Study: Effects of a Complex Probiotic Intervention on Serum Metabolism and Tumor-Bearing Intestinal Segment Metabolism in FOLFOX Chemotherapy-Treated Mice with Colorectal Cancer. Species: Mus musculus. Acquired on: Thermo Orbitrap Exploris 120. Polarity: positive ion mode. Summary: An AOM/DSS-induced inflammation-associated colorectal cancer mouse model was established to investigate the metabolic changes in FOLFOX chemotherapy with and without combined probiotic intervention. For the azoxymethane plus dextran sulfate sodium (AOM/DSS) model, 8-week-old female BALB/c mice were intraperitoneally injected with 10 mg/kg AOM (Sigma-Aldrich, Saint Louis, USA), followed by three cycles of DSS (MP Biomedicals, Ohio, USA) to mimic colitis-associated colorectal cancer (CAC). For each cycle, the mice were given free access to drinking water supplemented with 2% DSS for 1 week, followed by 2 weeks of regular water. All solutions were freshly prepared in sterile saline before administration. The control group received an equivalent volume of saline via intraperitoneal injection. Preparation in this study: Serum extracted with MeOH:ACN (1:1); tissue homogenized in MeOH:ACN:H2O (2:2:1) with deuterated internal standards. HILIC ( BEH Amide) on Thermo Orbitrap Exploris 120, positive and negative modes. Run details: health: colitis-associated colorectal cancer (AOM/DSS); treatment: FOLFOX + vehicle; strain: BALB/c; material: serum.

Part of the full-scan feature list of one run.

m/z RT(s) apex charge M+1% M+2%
143.081 190 8.2e5 - - -
74.096 190 7.9e5 1 5 -
83.060 190 6.6e5 1 5 -
164.074 190 6.6e5 - - -
147.047 190 6.1e5 - - -
245.150 190 5.2e5 - - -
101.071 190 4.2e5 - - -
131.118 190 3.3e5 - - -
189.123 190 3.2e5 - - -
189.160 190 2.5e5 - - -
142.035 190 1.9e5 - - -
89.071 190 1.9e5 - - -
213.027 190 1.8e5 - - -
262.165 190 1.6e5 - - -
199.001 190 1.5e5 - - -
184.072 190 1.5e5 - - -
111.092 190 1.4e5 - - -
173.071 190 1.4e5 - - -
281.090 190 1.3e5 - - -
106.086 190 1.3e5 - - -
147.113 190 1.2e5 - - -
126.055 190 1.2e5 - - -
342.131 190 1.0e5 - - -
89.035 190 1.0e5 - - -
353.218 190 9.3e4 - - -
129.066 190 8.9e4 - - -
380.087 190 8.9e4 - - -
286.105 190 8.7e4 - - -
148.097 190 8.1e4 - - -
133.061 191 3.1e6 - - -
115.050 191 3.0e6 - - -
76.075 191 1.4e6 - - -
90.055 191 1.2e6 - - -
175.071 191 4.9e5 - - -
201.087 191 4.7e5 - - -
171.017 191 4.5e5 - - -
144.982 191 4.2e5 - - -
127.098 191 3.3e5 - - -
375.098 191 3.0e5 1 15 -
97.076 191 3.0e5 - - -
112.087 191 2.7e5 - - -
86.060 191 2.6e5 - - -
114.055 191 2.5e5 - - -
75.055 191 2.3e5 - - -
246.134 191 2.3e5 - - -
147.076 191 2.2e5 - - -
99.092 191 2.0e5 - - -
146.980 191 2.0e5 - - -
202.119 191 1.8e5 - - -
175.119 191 1.8e5 - - -
153.088 191 1.6e5 - - -
185.032 191 1.6e5 - - -
157.097 191 1.5e5 - - -
108.056 191 1.5e5 - - -
142.086 191 1.4e5 - - -
215.139 191 1.3e5 - - -
402.098 191 1.3e5 - - -
116.082 191 1.3e5 - - -
446.136 191 1.2e5 - - -
87.055 191 1.2e5 - - -
144.066 191 1.2e5 - - -
308.197 191 1.2e5 - - -
188.176 191 1.2e5 - - -
85.076 191 1.1e5 - - -
140.118 191 1.1e5 - - -
225.207 191 1.1e5 - - -
152.071 191 1.0e5 - - -
139.061 191 9.5e4 - - -
99.055 191 9.3e4 - - -
162.076 191 8.9e4 - - -
179.118 191 8.9e4 - - -
304.061 191 8.4e4 - - -
104.071 192 2.6e6 1 5 -
256.081 192 1.2e6 - - -
127.050 192 9.8e5 1 5 -
85.132 192 7.2e5 - - -
294.037 192 4.2e5 - - -
242.113 192 3.6e5 - - -
124.039 192 3.3e5 - - -
176.128 192 1.9e5 - - -
81.045 192 1.5e5 - - -
205.132 192 1.2e5 - - -
124.024 192 1.1e5 - - -
200.176 192 1.1e5 - - -
158.129 192 8.2e4 - - -
190.107 192 9.9e5 1 8 -
271.140 192 5.1e5 - - -
283.140 192 2.2e5 - - -
152.142 193 6.7e5 - - -
179.024 193 1.3e5 - - -
901.228 193 1.0e5 - - -
684.203 193 8.6e4 1 69 -
77.073 194 3.2e5 - - -
158.188 194 3.1e5 - - -
161.198 194 2.7e5 - - -
123.088 194 1.7e5 - - -
181.037 194 9.8e4 - - -
570.457 194 8.3e4 - - -
168.251 195 2.1e6 - - -
83.120 195 2.5e5 - - -
167.244 195 2.4e5 - - -
205.086 195 1.1e5 - - -
87.136 195 8.6e4 - - -
610.184 195 8.5e4 - - -
166.086 195 9.5e5 - - -
146.081 195 9.1e5 - - -
104.071 195 7.6e5 - - -
196.097 195 3.8e5 - - -
185.998 195 3.6e5 - - -
191.081 195 2.0e5 - - -
143.081 196 3.3e6 - - -
120.102 196 1.3e6 - - -
104.107 196 9.2e5 - - -
109.076 196 5.4e5 - - -
520.919 197 3.7e6 - - -
98.058 197 3.0e6 - - -
107.114 197 1.4e6 - - -
697.915 198 3.6e6 - - -
750.896 198 3.5e6 - - -
914.903 198 3.2e6 - - -
861.920 198 3.2e6 - - -
615.912 198 2.6e6 - - -
284.972 198 9.7e5 - - -
344.984 198 6.9e5 - - -
1166.473 198 1.6e6 - - -
906.974 198 1.0e6 - - -
418.988 198 1.0e6 - - -
299.009 198 7.4e5 - - -
448.978 198 7.1e5 - - -
228.022 198 6.2e5 - - -
271.973 198 5.5e5 - - -
78.220 198 5.3e5 - - -
1183.013 199 3.4e6 2 72 -
1142.513 199 2.7e6 - - -
376.967 199 1.1e6 - - -
500.991 199 1.1e6 - - -
664.998 199 1.0e6 - - -
554.999 199 8.4e5 - - -
1132.669 199 7.1e5 - - -
704.478 199 6.9e5 - - -
301.141 199 6.0e5 - - -
1031.489 200 3.7e6 2 101 -
102.781 200 3.6e6 - - -
1072.491 200 3.2e6 - - -
1130.533 200 3.1e6 - - -
638.514 200 2.8e6 2 52 -
1171.535 200 2.4e6 2 163 -
111.892 200 2.2e6 - - -
96.332 200 2.2e6 - - -
1154.495 200 1.9e6 - - -
75.558 200 1.9e6 - - -
72.222 200 1.8e6 - - -
76.777 200 1.6e6 - - -
81.333 200 1.4e6 - - -
254.983 200 1.3e6 - - -
84.669 200 1.3e6 - - -
1160.006 200 1.3e6 - - -
582.995 200 1.3e6 - - -
597.512 200 1.3e6 - - -
93.781 200 1.3e6 - - -
584.982 200 1.2e6 - - -
90.445 200 1.2e6 - - -
80.002 200 1.1e6 - - -
89.114 200 1.0e6 - - -
85.889 200 1.0e6 - - -
486.488 200 1.0e6 - - -
707.988 200 1.0e6 - - -
747.001 200 8.8e5 - - -
121.004 200 8.1e5 - - -
99.556 200 8.1e5 - - -
95.000 200 8.1e5 - - -
98.225 200 7.6e5 - - -
135.003 200 7.2e5 - - -
829.004 200 6.5e5 - - -
104.112 200 6.4e5 - - -
146.019 200 6.3e5 - - -
87.332 200 5.9e5 - - -
1113.491 200 3.3e6 - - -
87.220 200 3.2e6 - - -
1165.974 200 2.6e6 - - -
105.443 200 1.3e6 - - -
128.950 200 1.2e6 - - -
666.986 200 1.0e6 - - -
625.985 200 9.2e5 - - -
91.776 200 7.2e5 - - -
435.979 200 4.9e5 - - -
390.994 201 3.7e6 1 11 -
1002.466 201 3.5e6 - - -
961.466 201 3.3e6 - - -
920.464 201 3.0e6 - - -
516.986 201 2.7e6 1 22 -
1124.970 201 2.7e6 1 28 -
1084.471 201 2.1e6 - - -
1125.473 201 1.8e6 - - -
838.961 201 1.8e6 - - -
82.664 201 8.3e5 - - -
73.553 201 7.5e5 - - -
104.999 201 7.0e5 - - -
1136.951 202 3.6e6 1 37 -
674.455 202 3.5e6 - - -
